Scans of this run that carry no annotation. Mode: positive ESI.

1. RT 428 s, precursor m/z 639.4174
S (25-100%): 639.4173. M (5-25%): 133.0910. W (0-5%): 89.0622,121.0669,144.0806,166.0966,177.1158,247.2090,248.2148,337.1108,341.2120,371.2098,407.2164,451.2377,495.2624,636.3940,636.8903,637.3962.

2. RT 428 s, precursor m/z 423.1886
S (25-100%): 301.1480,423.1879. M (5-25%): 302.1514,353.2106,371.2200,420.2914. W (0-5%): 97.1032,105.0380,162.9832,163.0567,180.9908,301.0936,335.1850,339.2267,354.2061,372.2219,421.2963.

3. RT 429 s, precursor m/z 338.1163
S (25-100%): 338.1165. M (5-25%): 105.0356,215.0290,251.0879.

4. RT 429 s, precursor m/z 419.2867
S (25-100%): 419.2868. M (5-25%): 163.0804,301.1485,371.2185. W (0-5%): 105.0375,142.0645,293.1441,333.1782,353.2086,354.2100,416.7563.

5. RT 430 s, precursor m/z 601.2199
S (25-100%): 601.2200. M (5-25%): 233.0840,381.1035,479.1796. W (0-5%): 89.0636,133.0891,149.0635,163.0796,177.1159,234.0869,261.1163,261.2274,365.1436,382.1058,409.1376,421.1344,480.1830,599.3724.

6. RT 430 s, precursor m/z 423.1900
S (25-100%): 301.1476,420.2906,423.1892. M (5-25%): 353.2079,371.2185. W (0-5%): 105.0402,152.9935,180.9951,302.1530,336.1974,372.2244,421.2935.

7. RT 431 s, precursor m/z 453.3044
S (25-100%): 450.2950,453.3050. M (5-25%): 450.7928,451.3004. W (0-5%): 89.0650,133.0877,233.0750,451.2445.

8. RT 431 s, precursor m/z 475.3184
S (25-100%): 473.3554,475.3171. M (5-25%): 133.0876,472.3112,472.8115. W (0-5%): 85.1045,105.0374,144.0740,177.1137,251.0871,375.1935,381.3165,427.3289.

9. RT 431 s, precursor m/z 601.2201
S (25-100%): 601.2197. M (5-25%): 233.0844,381.1039,479.1794. W (0-5%): 89.0633,105.0361,133.0904,149.0661,234.0869,261.1158,365.1429,382.1059,383.1108,409.1348,421.1339,480.1823,481.1902,599.3635.

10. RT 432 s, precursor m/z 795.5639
S (25-100%): 795.5647. W (0-5%): 337.1140,793.4932,793.5559.

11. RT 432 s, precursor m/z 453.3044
S (25-100%): 450.2951,453.3042. M (5-25%): 133.0889,277.0994,450.7962,451.2978. W (0-5%): 89.0631,251.0779,369.1650.

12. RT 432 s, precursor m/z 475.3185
S (25-100%): 473.3563,475.3175. M (5-25%): 472.3076,472.8101. W (0-5%): 71.0885,89.0602,102.0693,133.0887,135.1203,144.0824,147.0433,149.0681,333.1984,375.2036,473.8128.

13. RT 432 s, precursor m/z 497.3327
S (25-100%): 497.3322. M (5-25%): 494.3239,494.8233,495.3275. W (0-5%): 58.0482,89.0640,102.0709,133.0907,144.0823,221.1396,241.2186,251.0879,277.1016,433.2051.

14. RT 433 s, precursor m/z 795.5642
S (25-100%): 795.5639. W (0-5%): 133.0882,793.5367.

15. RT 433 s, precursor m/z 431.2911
S (25-100%): 428.2806,428.7809,429.3286,431.2898. W (0-5%): 89.0640,105.0369,133.0903,149.0618,251.0827,277.0998,369.1817,393.3263,406.7664,407.0613.

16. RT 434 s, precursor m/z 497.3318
S (25-100%): 497.3319. M (5-25%): 89.0640,494.3234,494.8209. W (0-5%): 80.0620,133.0905,144.0759,177.1187,215.0267,251.0855,333.1926,371.2279,375.2099,473.3240,495.3246.

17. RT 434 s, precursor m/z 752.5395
S (25-100%): 752.5394. W (0-5%): 749.4713,750.5206.

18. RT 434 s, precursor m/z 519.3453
S (25-100%): 517.3833,519.3462. M (5-25%): 516.3322,516.8337. W (0-5%): 133.0894,144.0808,177.1141,207.0566,371.2468.

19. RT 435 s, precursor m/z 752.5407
S (25-100%): 752.5398. W (0-5%): 749.4695.

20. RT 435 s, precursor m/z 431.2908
S (25-100%): 428.2795,428.7811,429.3280,431.2899. M (5-25%): 89.0625,105.0353,133.0914,149.0661,207.0598,251.0864,274.1828,409.0621.

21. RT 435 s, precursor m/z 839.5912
S (25-100%): 839.5910. W (0-5%): 89.0640,133.0885,837.5770.

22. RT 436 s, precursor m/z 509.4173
S (25-100%): 507.3411. M (5-25%): 89.0616,133.0885,177.1183. W (0-5%): 71.0886,85.1040,111.1199,127.1530,134.0957,233.0719,327.2087,333.1967,340.2235,463.2652,507.8226.

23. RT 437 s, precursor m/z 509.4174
S (25-100%): 89.0639,133.0901,507.3419. M (5-25%): 177.1164,333.1952. W (0-5%): 85.1079,111.1207,296.1982,327.2049,377.2154,475.3140.

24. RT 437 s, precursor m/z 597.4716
S (25-100%): 89.0627,133.0890,177.1155,233.0837,381.1017,595.3947. M (5-25%): 85.1045,99.1228,127.1524,134.0895,149.0644,163.0794,311.2603,382.1086,407.0660,415.2615,479.1807,595.8696.

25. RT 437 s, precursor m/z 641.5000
S (25-100%): 89.0626,133.0893,177.1164,639.4229. M (5-25%): 85.1058,117.0943,125.1353,127.1524,131.0726,134.0942,175.1009,221.1439,337.1108,371.2311,638.3970,638.4408,638.8931,639.8899.

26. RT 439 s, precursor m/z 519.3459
S (25-100%): 517.3828,519.3450. W (0-5%): 133.0899,516.3345,516.8375.

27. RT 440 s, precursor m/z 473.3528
S (25-100%): 473.3556. W (0-5%): 85.1037,89.0636,133.0888,144.0829,177.1152,221.1391,277.0991,318.2126,331.1805,450.7913,471.3362.

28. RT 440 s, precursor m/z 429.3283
S (25-100%): 429.3282. W (0-5%): 89.0628,133.0899,177.1162,196.0895,207.0589,215.0272,233.0724,251.0887,277.1015,337.1784,406.2663,406.7657.

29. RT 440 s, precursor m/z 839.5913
S (25-100%): 839.5912. W (0-5%): 133.0904,177.1171,837.5698.

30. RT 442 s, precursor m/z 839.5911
S (25-100%): 839.5909. W (0-5%): 133.0892,501.2678,502.2791,835.6290,836.6435,837.5739.

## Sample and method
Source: Homo sapiens
Mass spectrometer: maXis
Preparation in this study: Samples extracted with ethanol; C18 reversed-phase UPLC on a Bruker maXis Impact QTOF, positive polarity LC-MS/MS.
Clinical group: healthy late preterm infant
Material: skin swab
Method: C18 RP-UPLC maXis Impact positive mode
Tags: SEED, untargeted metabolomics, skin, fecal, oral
